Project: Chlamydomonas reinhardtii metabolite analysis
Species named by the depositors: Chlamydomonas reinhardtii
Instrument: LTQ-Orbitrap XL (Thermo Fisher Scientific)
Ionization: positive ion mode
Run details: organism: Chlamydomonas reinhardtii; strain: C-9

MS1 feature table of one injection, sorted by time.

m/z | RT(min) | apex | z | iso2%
824.8453 | 9.27 | 5.8e4 | - | -
1123.7198 | 9.27 | 5.5e4 | 1 | -
404.6844 | 9.27 | 5.4e4 | 2 | -
352.1126 | 9.27 | 5.3e4 | - | -
811.3087 | 9.27 | 4.4e4 | - | -
201.1233 | 9.27 | 4.4e4 | - | -
1632.6520 | 9.27 | 4.2e4 | - | -
376.0470 | 9.27 | 4.2e4 | - | -
404.6397 | 9.27 | 4.1e4 | 2 | -
963.0196 | 9.27 | 4.0e4 | 2 | -
607.2912 | 9.27 | 3.8e4 | - | -
1123.7390 | 9.27 | 3.8e4 | - | -
413.1495 | 9.27 | 3.3e4 | - | -
1433.6210 | 9.27 | 3.2e4 | - | -
403.2549 | 9.27 | 3.2e4 | - | -
389.1652 | 9.31 | 2.1e5 | - | -
541.6150 | 9.31 | 1.8e5 | - | -
404.6682 | 9.31 | 1.7e5 | 2 | -
509.7150 | 9.31 | 8.6e4 | 2 | -
411.1471 | 9.31 | 7.0e4 | - | -
275.4526 | 9.31 | 5.9e4 | - | -
404.6345 | 9.31 | 5.6e4 | 2 | -
1231.8202 | 9.31 | 5.5e4 | 2 | -
607.8140 | 9.31 | 5.0e4 | 2 | -
489.6767 | 9.31 | 4.8e4 | - | -
810.9546 | 9.31 | 4.1e4 | 2 | -
436.6674 | 9.31 | 4.1e4 | - | -
1211.2985 | 9.31 | 4.0e4 | 2 | -
1225.8159 | 9.31 | 3.9e4 | 2 | -
374.2284 | 9.31 | 3.4e4 | - | -
158.0468 | 9.34 | 2.1e5 | - | -
195.0876 | 9.34 | 1.8e5 | - | -
196.0968 | 9.34 | 1.5e5 | - | -
222.0459 | 9.34 | 1.0e5 | - | -
166.0329 | 9.34 | 9.1e4 | - | -
412.6939 | 9.34 | 7.4e4 | 2 | -
387.2600 | 9.34 | 6.7e4 | - | -
1110.6659 | 9.34 | 6.3e4 | 1 | -
408.1386 | 9.34 | 5.5e4 | - | -
374.6444 | 9.34 | 5.4e4 | 1 | -
1086.9849 | 9.34 | 5.0e4 | 3 | -
501.6990 | 9.34 | 4.8e4 | - | -
846.3260 | 9.34 | 4.7e4 | - | -
392.2874 | 9.34 | 4.7e4 | - | -
425.2756 | 9.34 | 4.5e4 | - | -
481.6613 | 9.34 | 4.1e4 | - | -
830.2938 | 9.34 | 4.0e4 | - | -
1081.6409 | 9.34 | 3.9e4 | 3 | -
457.1400 | 9.34 | 3.8e4 | - | -
303.1104 | 9.37 | 1.8e5 | 2 | -
404.6480 | 9.37 | 1.5e5 | 2 | -
412.6617 | 9.37 | 1.4e5 | 2 | -
419.1328 | 9.37 | 9.9e4 | - | -
235.1752 | 9.37 | 8.8e4 | - | -
296.1580 | 9.37 | 8.7e4 | - | -
279.0386 | 9.37 | 7.4e4 | - | -
324.1891 | 9.37 | 5.3e4 | - | -
263.0611 | 9.37 | 5.1e4 | - | -
376.0498 | 9.37 | 4.6e4 | - | -
300.1916 | 9.37 | 4.5e4 | - | -
1233.3249 | 9.37 | 4.2e4 | - | -
212.1128 | 9.37 | 4.1e4 | - | -
955.0038 | 9.37 | 4.0e4 | 2 | -
557.6723 | 9.37 | 4.0e4 | - | -
535.6039 | 9.37 | 4.0e4 | - | -
513.1634 | 9.37 | 4.0e4 | - | -
376.0273 | 9.37 | 4.0e4 | - | -
1214.0675 | 9.37 | 3.8e4 | 2 | -
822.8116 | 9.37 | 3.7e4 | - | -
224.1856 | 9.37 | 3.7e4 | - | -
505.1478 | 9.37 | 3.5e4 | - | -
207.0697 | 9.37 | 3.5e4 | - | -
802.4724 | 9.37 | 3.4e4 | - | -
274.1760 | 9.41 | 1.6e5 | - | -
404.6724 | 9.41 | 1.5e5 | 2 | -
217.0682 | 9.41 | 1.3e5 | - | -
784.4718 | 9.41 | 1.1e5 | 1 | -
1361.7623 | 9.41 | 1.1e5 | - | -
214.5614 | 9.41 | 5.9e4 | - | -
473.1176 | 9.41 | 5.8e4 | - | -
810.3787 | 9.41 | 5.8e4 | 2 | -
852.3023 | 9.41 | 4.9e4 | 1 | -
153.0406 | 9.41 | 4.6e4 | - | -
375.1460 | 9.41 | 4.2e4 | - | -
374.1560 | 9.41 | 4.1e4 | - | -
372.1782 | 9.41 | 3.9e4 | - | -
421.2114 | 9.41 | 3.4e4 | - | -
949.5142 | 9.41 | 3.4e4 | 1 | -
381.2106 | 9.41 | 3.2e4 | - | -
1253.5309 | 9.44 | 9.2e4 | - | -
1226.8197 | 9.44 | 9.1e4 | - | -
201.9838 | 9.44 | 8.8e4 | - | -
150.0580 | 9.44 | 8.5e4 | - | -
426.6543 | 9.44 | 7.3e4 | - | -
1232.8236 | 9.44 | 5.9e4 | - | -
1362.2635 | 9.44 | 5.8e4 | - | -
261.1444 | 9.44 | 5.6e4 | - | -
385.2443 | 9.44 | 3.5e4 | - | -
565.6880 | 9.44 | 3.2e4 | - | -
334.1794 | 9.51 | 7.2e4 | - | -
